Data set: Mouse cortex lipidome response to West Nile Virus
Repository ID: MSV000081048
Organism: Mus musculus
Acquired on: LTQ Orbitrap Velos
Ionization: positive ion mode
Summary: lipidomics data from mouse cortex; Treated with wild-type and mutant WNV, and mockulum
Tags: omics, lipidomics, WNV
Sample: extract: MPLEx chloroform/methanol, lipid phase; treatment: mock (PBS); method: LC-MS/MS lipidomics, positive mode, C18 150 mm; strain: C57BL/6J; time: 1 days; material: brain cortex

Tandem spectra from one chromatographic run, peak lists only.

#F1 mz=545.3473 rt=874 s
MZ  I(rel)
529.408  190
528.294  999
486.842  50
284.184  100
186.123  169
185.026  349
184.054  843

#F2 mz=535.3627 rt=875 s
MZ  I(rel)
490.311  999
489.233  263
434.258  189
433.393  133

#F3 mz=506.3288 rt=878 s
MZ  I(rel)
489.303  526
433.240  999
432.237  318
431.222  76
377.177  741
376.174  542
375.167  78
263.038  42

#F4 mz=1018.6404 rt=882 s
MZ  I(rel)
1000.513  269
982.339  49
971.502  164
933.463  321
932.256  70
883.394  64
689.411  90
533.295  64
532.438  635
531.359  999

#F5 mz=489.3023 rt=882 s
MZ  I(rel)
433.239  99
377.177  999
376.174  644
375.171  100
321.115  195
320.112  227
319.108  65

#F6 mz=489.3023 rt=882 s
MZ  I(rel)
433.287  999
432.249  377
431.329  58
377.160  151
376.127  47

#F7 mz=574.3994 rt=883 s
MZ  I(rel)
565.461  57
562.457  43
556.235  248
529.442  807
511.303  43
487.271  305
486.400  52
403.346  63
389.285  999
335.139  52

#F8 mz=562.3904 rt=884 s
MZ  I(rel)
546.276  368
545.137  366
519.349  297
505.118  640
487.503  492
477.104  405
474.929  404
404.408  991
401.106  401
391.297  472
362.288  999
341.148  603
246.038  330
184.114  158

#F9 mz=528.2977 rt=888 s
MZ  I(rel)
510.329  145
509.468  77
469.402  128
396.482  77
387.344  999
385.372  232
182.084  112
181.066  132
159.020  73
126.005  54

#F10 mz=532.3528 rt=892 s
MZ  I(rel)
532.353  50
487.296  288
431.234  797
375.171  999

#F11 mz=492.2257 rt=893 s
MZ  I(rel)
447.169  807
391.106  999
335.043  323
259.012  103
179.046  99
161.036  251

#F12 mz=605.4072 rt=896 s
MZ  I(rel)
587.329  124
562.391  47
547.370  999
546.466  94
544.287  91
267.271  90
265.261  67

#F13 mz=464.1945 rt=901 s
MZ  I(rel)
426.216  999
177.095  186

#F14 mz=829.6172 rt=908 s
MZ  I(rel)
811.534  999
793.460  194
785.393  109
771.588  195
770.593  559
689.353  155
659.498  53
644.527  138
542.350  109
531.253  42
511.130  88
381.222  81
304.046  180
290.086  63

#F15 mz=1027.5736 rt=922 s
MZ  I(rel)
966.576  75
526.312  999
508.295  126
502.267  409
385.313  208
361.310  102

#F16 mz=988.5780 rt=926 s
MZ  I(rel)
970.798  999
944.796  216
929.876  345
865.374  290
766.683  553
679.266  149
642.618  214
612.519  255
608.087  228
503.005  150

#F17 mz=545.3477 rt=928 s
MZ  I(rel)
545.342  111
527.331  70
185.077  158
184.073  999
105.110  97
104.107  533

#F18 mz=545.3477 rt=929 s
MZ  I(rel)
527.342  778
526.370  999
184.017  339

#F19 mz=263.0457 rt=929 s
MZ  I(rel)
246.105  43
245.138  999
183.061  60
181.056  44
151.097  170
147.030  63
137.029  65
113.069  55

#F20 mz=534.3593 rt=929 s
MZ  I(rel)
489.302  63
433.240  298
432.237  147
377.177  999
376.174  831
375.170  169
321.114  93
320.112  132

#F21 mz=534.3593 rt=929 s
MZ  I(rel)
489.274  999
488.350  185
433.221  183
432.226  85

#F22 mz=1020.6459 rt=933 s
MZ  I(rel)
959.234  126
928.583  113
871.804  113
809.853  98
803.516  167
719.281  278
643.634  307
542.204  532
534.224  302
533.290  999
532.450  425
531.337  489
504.495  205
415.104  101
405.289  149
349.175  129
314.141  222
231.259  134

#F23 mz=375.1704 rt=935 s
MZ  I(rel)
375.171  537
319.109  999
263.046  494

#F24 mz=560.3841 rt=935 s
MZ  I(rel)
525.613  45
515.488  94
514.604  79
502.319  999
499.180  137
487.389  221
431.352  86
363.286  45

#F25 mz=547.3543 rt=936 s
MZ  I(rel)
530.400  910
529.337  813
518.358  43
505.207  655
502.443  52
488.224  140
487.197  999
486.187  372
485.260  61
449.198  49
185.073  52
184.028  90

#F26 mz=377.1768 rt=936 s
MZ  I(rel)
377.177  518
321.115  999
320.112  360
265.052  521
264.049  377
263.046  113

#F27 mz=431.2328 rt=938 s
MZ  I(rel)
375.171  999
319.108  575
263.047  93
98.984  89

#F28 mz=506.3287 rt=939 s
MZ  I(rel)
489.303  511
488.227  63
433.240  999
432.237  304
408.254  44
386.273  44
377.177  699
376.174  459
375.152  114
263.040  47
155.009  49

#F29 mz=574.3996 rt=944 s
MZ  I(rel)
556.271  307
529.333  454
487.395  44
469.156  66
403.264  62
389.284  999

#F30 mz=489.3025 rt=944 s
MZ  I(rel)
433.240  171
377.177  999
376.174  621
375.172  108
321.114  135
320.112  144
319.111  43

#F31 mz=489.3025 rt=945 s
MZ  I(rel)
433.205  999
432.237  237
377.157  110
376.187  45

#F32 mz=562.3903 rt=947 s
MZ  I(rel)
545.403  92
544.467  324
526.571  54
518.101  63
517.165  999
506.173  125
505.320  176
504.331  136
503.525  81
502.237  54
501.167  250
499.514  183
488.232  97
487.322  134
452.203  154
433.206  329
421.195  96
362.259  88

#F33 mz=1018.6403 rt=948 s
MZ  I(rel)
1000.662  182
999.965  313
987.207  999
958.474  133
941.675  121
937.178  165
931.572  256
915.562  140
856.845  190
848.432  212
833.364  254
733.629  530
682.056  278
656.364  111
546.345  165
532.362  119
485.241  314
401.262  159

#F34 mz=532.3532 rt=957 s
MZ  I(rel)
532.353  52
487.296  320
431.234  842
375.171  999
319.109  43

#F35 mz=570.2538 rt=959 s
MZ  I(rel)
570.255  493
527.213  47
509.203  999
385.273  54
184.073  267
167.979  251

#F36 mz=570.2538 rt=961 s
MZ  I(rel)
570.247  89
553.422  211
552.305  181
510.198  75
509.192  999
385.220  205
183.985  45

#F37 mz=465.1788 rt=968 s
MZ  I(rel)
433.177  999
409.126  227
387.195  684

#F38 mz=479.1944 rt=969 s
MZ  I(rel)
353.187  177
343.193  57
338.276  299
337.279  41
323.176  74
273.028  999
243.017  243
227.067  113
213.014  106
211.052  84
209.057  216
206.983  49
195.041  96
179.046  292
165.031  100
147.020  477
127.015  537
117.010  694

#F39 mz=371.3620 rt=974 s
MZ  I(rel)
355.025  451
353.265  296
329.029  105
326.305  279
325.333  52
308.219  269
298.237  100
295.021  52
280.296  109
259.155  999
241.088  230
195.071  40
146.995  211
128.973  223
111.047  49

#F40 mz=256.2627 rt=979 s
MZ  I(rel)
239.166  880
238.108  999
229.112  257
225.071  76
215.800  91
214.962  91
214.062  188
211.083  133
210.105  185
209.001  89
198.119  125
180.890  117
158.137  419
154.020  190
123.095  101
88.115  227
83.084  79
69.005  113

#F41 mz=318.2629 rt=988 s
MZ  I(rel)
300.289  965
300.233  65
282.278  999
270.279  173
265.252  54
264.268  71
263.047  57
252.268  68
95.085  44

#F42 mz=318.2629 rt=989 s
MZ  I(rel)
302.182  109
301.344  71
300.245  999
282.194  264
273.093  80
263.086  155

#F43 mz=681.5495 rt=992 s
MZ  I(rel)
663.453  641
645.502  272
623.511  881
605.524  277
581.538  253
569.474  230
449.406  345
386.443  243
353.316  200
352.352  360
328.342  237
294.223  999
282.251  786
278.204  202
277.237  239
276.242  274
259.164  362
212.132  268

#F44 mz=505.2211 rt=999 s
MZ  I(rel)
496.934  355
488.305  999
487.397  269
482.911  42
460.386  41

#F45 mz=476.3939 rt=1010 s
MZ  I(rel)
461.895  145
447.786  154
437.208  189
340.291  372
220.954  480
211.036  157
198.973  999
184.073  543
164.928  217
160.915  146
155.010  571
137.000  269
133.085  297
128.953  218

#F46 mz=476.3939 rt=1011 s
MZ  I(rel)
459.312  102
458.329  140
431.286  794
413.321  999
341.332  53
340.366  139
198.943  49

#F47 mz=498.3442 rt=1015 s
MZ  I(rel)
186.077  318
185.076  411
184.073  999
104.107  56

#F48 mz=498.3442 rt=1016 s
MZ  I(rel)
480.334  999
478.326  49
185.999  242
184.989  319
183.982  706

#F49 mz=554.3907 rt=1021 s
MZ  I(rel)
536.315  70
509.396  107
496.303  999
413.280  289

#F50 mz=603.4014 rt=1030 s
MZ  I(rel)
518.321  610
459.247  999
313.273  191
146.982  451

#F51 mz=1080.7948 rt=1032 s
MZ  I(rel)
1067.852  55
1063.670  999
1061.164  46
1019.827  63
991.069  45
919.600  68
904.478  50
880.312  61
825.320  64
755.607  49
715.656  70
581.548  43
580.414  55
523.359  108
518.352  51
291.123  67

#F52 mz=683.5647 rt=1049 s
MZ  I(rel)
666.716  303
665.616  514
625.579  975
607.510  999
580.202  411
386.256  375
355.287  322
354.284  785
294.181  929
280.160  779
276.183  268
269.234  396
256.210  439
230.101  657
228.049  425
202.099  310
198.055  363
172.060  368

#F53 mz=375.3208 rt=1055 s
MZ  I(rel)
217.095  126
216.092  166
188.047  999
187.175  59
173.153  78
172.052  537
171.014  69
170.039  168
155.019  198
152.997  169
142.029  170
134.989  409
125.018  233
117.024  48
110.970  119
109.023  76
107.044  217
93.045  87

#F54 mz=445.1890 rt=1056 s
MZ  I(rel)
429.190  117
428.353  96
427.344  81
426.393  47
389.119  999
353.207  96
335.158  645
332.999  135
279.154  196
271.159  366
241.247  243
215.187  160
159.062  75

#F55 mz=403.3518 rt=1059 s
MZ  I(rel)
284.266  999
283.262  348
128.953  72

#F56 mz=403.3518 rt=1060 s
MZ  I(rel)
385.391  557
371.319  54
358.221  442
357.400  48
347.227  44
340.358  173
335.372  46
329.118  377
284.287  999
283.346  318
277.142  51
275.299  75
211.169  76

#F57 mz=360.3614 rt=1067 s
MZ  I(rel)
342.144  73
242.199  51
240.189  999
118.997  401

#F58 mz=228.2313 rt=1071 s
MZ  I(rel)
226.221  91
211.242  123
210.124  87
186.117  193
172.160  212
158.133  268
144.089  66
135.078  67
129.953  143
129.003  68
128.001  57
125.080  73
117.066  68
116.021  412
111.100  85
102.095  529
97.132  148
88.054  999

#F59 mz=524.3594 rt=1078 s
MZ  I(rel)
186.077  246
185.077  357
184.073  999
104.107  44

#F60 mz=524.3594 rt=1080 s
MZ  I(rel)
506.312  999
186.001  241
184.996  340
184.001  709
